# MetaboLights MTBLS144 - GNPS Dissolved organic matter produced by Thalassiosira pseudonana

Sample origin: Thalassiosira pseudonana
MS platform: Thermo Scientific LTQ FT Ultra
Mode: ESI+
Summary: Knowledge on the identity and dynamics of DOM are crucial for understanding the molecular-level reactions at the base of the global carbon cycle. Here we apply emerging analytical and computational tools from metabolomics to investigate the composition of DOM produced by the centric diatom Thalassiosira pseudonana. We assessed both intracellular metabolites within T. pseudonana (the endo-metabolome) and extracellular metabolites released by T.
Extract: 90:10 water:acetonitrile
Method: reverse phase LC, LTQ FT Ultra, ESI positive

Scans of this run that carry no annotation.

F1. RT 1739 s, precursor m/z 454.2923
       m/z       Int.
   227.204         18
   283.939         20
   328.957         15
   336.103         75
   337.297         20
   339.140         33
   369.015         67
   370.142         30
   371.096         20
   384.269         15
   385.252         85
   386.035         26
   387.025         56
   393.376         17
   395.401         50
   396.382         22
   408.717         15
   409.392         18
   411.230        100
   412.088         44
   417.097         24
   427.099         27

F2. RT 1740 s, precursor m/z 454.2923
       m/z       Int.
   186.148         11
   209.076         16
   226.011         20
   232.789         12
   272.979         13
   281.012         17
   316.894         12
   327.146         32
   337.203         30
   343.378         13
   369.205         39
   385.089         50
   385.715         25
   386.819         23
   387.424         10
   395.037         24
   409.380         16
   411.080        100
   412.161         12
   413.371         13
   416.916         12
   421.273         12

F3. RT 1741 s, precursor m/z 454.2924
       m/z       Int.
   280.996         17
   310.819         14
   316.886         20
   318.029         17
   318.835         22
   320.111         12
   326.985         19
   331.062         14
   336.105         22
   337.198         42
   350.970         20
   367.074         19
   369.105         45
   384.849         79
   386.931         97
   395.141         34
   396.167         16
   407.139         17
   409.022         13
   411.134        100
   411.986         41
   417.413         22

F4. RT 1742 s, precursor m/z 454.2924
       m/z       Int.
   210.209         26
   226.260         37
   250.807         36
   281.061         45
   301.057         34
   318.951         43
   328.280         22
   336.299         63
   353.047         23
   369.068         82
   385.199         86
   385.926         49
   386.807        100
   393.136         48
   397.419         30
   399.424         30
   407.044         36
   408.013         21
   410.781         30
   411.281         89
   412.179         70
   417.176         47

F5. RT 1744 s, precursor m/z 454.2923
       m/z       Int.
   209.149         15
   216.880         11
   226.219         18
   315.101         16
   317.063         26
   319.064         17
   328.867         17
   335.233          9
   336.195         19
   336.870          9
   366.952         20
   369.097         38
   382.035         19
   384.185         11
   384.719         39
   385.280         36
   385.818         27
   386.977         24
   394.137         10
   395.114         42
   411.090        100
   419.182         16

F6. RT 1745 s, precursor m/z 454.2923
       m/z       Int.
   281.032         16
   289.163         19
   301.287         12
   316.995         13
   318.236         13
   319.031         15
   327.046         31
   336.089         18
   337.194         23
   339.118         13
   369.243         70
   371.153         27
   385.156         55
   385.797         61
   386.875         69
   393.320         15
   395.134         24
   396.309         33
   407.847         17
   411.351        100
   412.167         36
   424.014         11

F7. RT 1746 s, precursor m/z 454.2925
       m/z       Int.
   209.089         18
   210.063         14
   226.212         13
   233.036         10
   249.171         10
   316.859         10
   318.147         14
   318.955         10
   327.027         15
   334.831         17
   336.218         32
   337.086         34
   338.980         15
   368.988         24
   385.000         90
   386.790         56
   395.052         28
   397.077         17
   408.380         16
   411.238        100
   412.273         21
   418.691         13

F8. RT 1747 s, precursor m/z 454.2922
       m/z       Int.
   185.954         28
   209.110         13
   226.286         18
   297.114         13
   309.245         23
   319.032         39
   327.185         21
   336.346         22
   343.301         24
   368.083         18
   369.089         27
   384.341         22
   385.100         71
   386.034         27
   386.862         67
   395.241         30
   396.299         36
   397.094         18
   398.430         15
   409.359         18
   411.093        100
   412.048         26

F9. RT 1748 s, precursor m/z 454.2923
       m/z       Int.
   195.138         15
   209.226         30
   261.035         18
   281.207         14
   314.973         21
   317.021         18
   326.274         14
   326.978         30
   336.030         15
   368.942         23
   370.090         19
   381.245         15
   385.157        100
   386.000         32
   386.692         31
   387.328         18
   395.180         22
   396.362         24
   411.209         88
   412.057         17
   421.418         16
   425.345         21

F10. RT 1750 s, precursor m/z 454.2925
       m/z       Int.
   216.946         22
   232.884         20
   281.151         21
   299.243         14
   311.038         12
   317.217         14
   318.083         28
   326.955         18
   327.836         21
   328.906         20
   339.115         17
   368.005         17
   369.082         18
   384.768         78
   386.764         34
   390.430         12
   395.270         44
   397.231         14
   411.127        100
   412.180         25
   413.234         13
   417.020         20

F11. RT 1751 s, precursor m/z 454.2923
       m/z       Int.
   209.065         20
   226.269         25
   281.107         26
   317.074         33
   327.137         25
   336.154         60
   337.314         29
   350.246         17
   368.894         89
   385.165         99
   385.999        100
   386.791         34
   387.388         20
   395.240         79
   396.074         24
   408.108         35
   411.095         86
   412.349         43
   412.996         17
   417.230         25
   418.290         16
   425.064         19

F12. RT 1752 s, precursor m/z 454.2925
       m/z       Int.
   232.896         14
   314.865         13
   317.062         24
   319.081         23
   326.878         16
   329.033         20
   336.275         50
   337.358         13
   366.979         34
   368.302         16
   369.102         26
   370.157         17
   384.998         68
   386.162         67
   386.832         34
   395.083         29
   396.118         13
   396.760         22
   409.137         13
   411.168        100
   412.963         13
   416.726         13

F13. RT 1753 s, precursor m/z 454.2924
       m/z       Int.
   209.207         58
   210.102         25
   300.940         28
   317.155         49
   327.176         51
   328.706         32
   336.153         39
   367.163         24
   368.970         24
   384.942         67
   386.013         55
   386.807         58
   391.072         28
   395.171         64
   396.066         20
   407.220         29
   409.207         35
   411.139        100
   412.005         69
   412.995         23
   416.730         26
   421.038         20

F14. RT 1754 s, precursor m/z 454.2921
       m/z       Int.
   217.089         11
   226.217         15
   227.083         21
   233.028         12
   284.158         10
   315.037         17
   317.063         37
   327.026         12
   336.308         23
   336.893         13
   368.973         38
   369.995         10
   381.228         20
   384.995         81
   386.176         65
   386.966         51
   395.141         21
   396.057         15
   411.184        100
   412.070         26
   413.323         13
   425.312         10

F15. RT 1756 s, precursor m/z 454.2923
       m/z       Int.
   253.941         23
   281.305         21
   301.179         49
   317.132         55
   327.065         44
   329.062         25
   335.014         25
   336.261         40
   343.309         44
   365.305         19
   369.089         50
   369.913         21
   385.107        100
   385.802         46
   386.862         78
   394.965         56
   396.060         29
   408.461         21
   409.173         32
   411.069         91
   412.015         28
   418.171         28

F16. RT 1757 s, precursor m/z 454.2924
       m/z       Int.
   209.218         16
   281.197         25
   287.296         17
   289.152         12
   313.120         14
   318.811         27
   327.163         17
   327.848         16
   328.907         16
   352.292         24
   367.026         32
   369.171         31
   385.141         66
   386.036         56
   386.825         36
   395.234         47
   406.793         23
   408.011         15
   409.380         22
   411.092        100
   412.191         53
   417.495         20

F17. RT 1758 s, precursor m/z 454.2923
       m/z       Int.
   242.948         15
   288.116         19
   301.228         33
   313.291         14
   318.930         18
   327.128         15
   329.004         35
   334.955         18
   336.321         56
   337.127         17
   369.001         21
   369.950         25
   383.214         17
   385.003        100
   386.242         56
   386.828         28
   393.348         13
   395.166         29
   411.087         77
   412.159         14
   417.140         17
   421.274         17

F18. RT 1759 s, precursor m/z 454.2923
       m/z       Int.
   209.154         19
   226.074         20
   284.914         16
   301.134         12
   317.138         22
   318.071         13
   327.071         12
   336.255         24
   338.073          9
   369.047         31
   371.011         20
   385.055         65
   385.890         42
   387.401         10
   394.676         11
   395.211         24
   396.076         11
   407.078         12
   411.146        100
   412.121         12
   413.247         13
   417.190         13

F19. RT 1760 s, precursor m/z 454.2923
       m/z       Int.
   210.113         20
   316.924         23
   318.987         19
   327.068         19
   327.808         18
   336.319         29
   338.784         21
   343.284         23
   367.903         14
   369.095         37
   370.306         13
   385.145         62
   386.444         24
   387.178         42
   393.396         14
   395.270         21
   396.420         25
   397.474         13
   409.136         24
   411.088        100
   412.103         20
   417.204         25

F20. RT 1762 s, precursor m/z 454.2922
       m/z       Int.
   186.108         30
   226.220         50
   248.938         21
   282.181         35
   315.315         23
   317.743         32
   318.718         33
   329.038         24
   336.213         34
   339.232         21
   343.196         25
   368.390         23
   369.042         25
   385.020        100
   386.052         41
   387.049         81
   395.026         34
   410.474         23
   411.147         83
   412.217         45
   417.275         21
   419.300         26

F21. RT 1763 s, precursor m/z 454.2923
       m/z       Int.
   281.104         10
   316.882         31
   327.092         19
   327.994         17
   336.113         15
   337.146         21
   367.236         18
   369.013         10
   385.091        100
   385.949         15
   387.079         24
   393.194         23
   394.323         14
   395.209         24
   396.050         15
   407.974         11
   409.013         28
   411.019         75
   412.238         19
   416.968         11
   421.108         13
   427.890         11

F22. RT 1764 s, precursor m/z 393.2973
       m/z       Int.
   134.171          3
   149.000         56
   149.921         22
   166.999         14
   167.988         14
   169.035          4
   216.813          3
   256.924          9
   264.997          3
   266.966          3
   278.938          8
   279.750         12
   281.165        100
   282.178         11
   312.219         13
   320.853          3
   322.285          3
   324.099         10
   324.909         10
   333.136          4
   335.035          4
   336.149          5

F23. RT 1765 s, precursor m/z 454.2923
       m/z       Int.
   209.062         15
   210.156         18
   226.279         16
   245.068         14
   304.236         14
   316.894         22
   319.054         16
   336.084         15
   368.880         26
   385.155         27
   385.835         57
   386.847         27
   393.445         14
   394.228         14
   395.235         24
   396.476         19
   397.324         19
   407.035         23
   411.162        100
   412.003         23
   417.143         29
   421.191         14

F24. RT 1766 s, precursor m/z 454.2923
       m/z       Int.
   181.157         10
   198.225          8
   210.976         12
   260.959          9
   281.037         12
   285.883         10
   316.893         15
   318.883          8
   328.231          8
   336.160          9
   338.961         10
   369.184         38
   384.660         25
   385.203         21
   386.052         38
   387.015         25
   395.259         45
   396.316         10
   399.464          9
   411.054        100
   412.213         32
   413.139          9

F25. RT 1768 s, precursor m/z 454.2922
       m/z       Int.
   209.230         53
   210.190         19
   259.047         14
   315.088         15
   317.012         32
   327.347         17
   336.037         15
   339.041         14
   368.787         19
   369.294         12
   385.170         20
   386.019         53
   386.782         16
   394.188         26
   395.120         69
   397.242         15
   407.136         19
   408.065         15
   411.148        100
   412.339         27
   413.297         17
   417.427         34

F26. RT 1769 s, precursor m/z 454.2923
       m/z       Int.
   195.190         18
   208.951         26
   216.880         17
   219.103         12
   281.890         13
   297.373         18
   317.092         12
   318.115         12
   326.936         19
   335.927         17
   367.250         17
   369.024         41
   385.096         63
   386.094         57
   386.901         64
   393.825         14
   395.194         61
   396.416         19
   408.979         12
   411.112        100
   412.134         35
   419.401         20

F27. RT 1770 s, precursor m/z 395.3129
       m/z       Int.
   134.179         10
   149.033         23
   184.112         10
   191.003          9
   200.059          7
   226.835         13
   242.984         13
   258.827        100
   259.809         65
   279.037         10
   281.151         14
   282.234         19
   283.209         26
   309.672          9
   310.334          8
   312.324         16
   326.344         24
   327.097         36
   337.154         13
   339.221         38
   349.015         15
   366.084         15

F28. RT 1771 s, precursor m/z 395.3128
       m/z       Int.
   227.233         19
   242.993         22
   255.044         25
   258.911        100
   259.992         74
   268.740         30
   277.199         21
   279.115         16
   281.279         58
   282.090         20
   308.326         20
   310.753         20
   312.087         33
   326.923         84
   327.751         40
   329.392         29
   333.904         26
   339.385         16
   343.424         29
   350.831         17
   352.145         30
   353.074         18

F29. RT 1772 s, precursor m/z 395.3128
       m/z       Int.
   211.031         15
   227.169         12
   258.867         67
   259.940        100
   269.112         10
   271.180          9
   276.885         11
   281.085         29
   282.281         13
   283.240         29
   292.956          9
   311.054         19
   312.276         16
   322.355         13
   325.856         12
   327.070         21
   328.001         59
   337.195         20
   340.319         15
   351.240         21
   352.074         29
   358.927         11

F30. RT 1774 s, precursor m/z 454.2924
       m/z       Int.
   209.117         23
   210.021         10
   232.798         10
   280.951         18
   317.112         26
   319.088         12
   327.034         28
   328.187         18
   329.066         15
   336.282         16
   338.876         31
   367.233         27
   368.856         10
   384.360         23
   385.022         72
   386.200         46
   386.890         27
   395.092         41
   396.762         16
   397.453         11
   411.148        100
   412.180         49
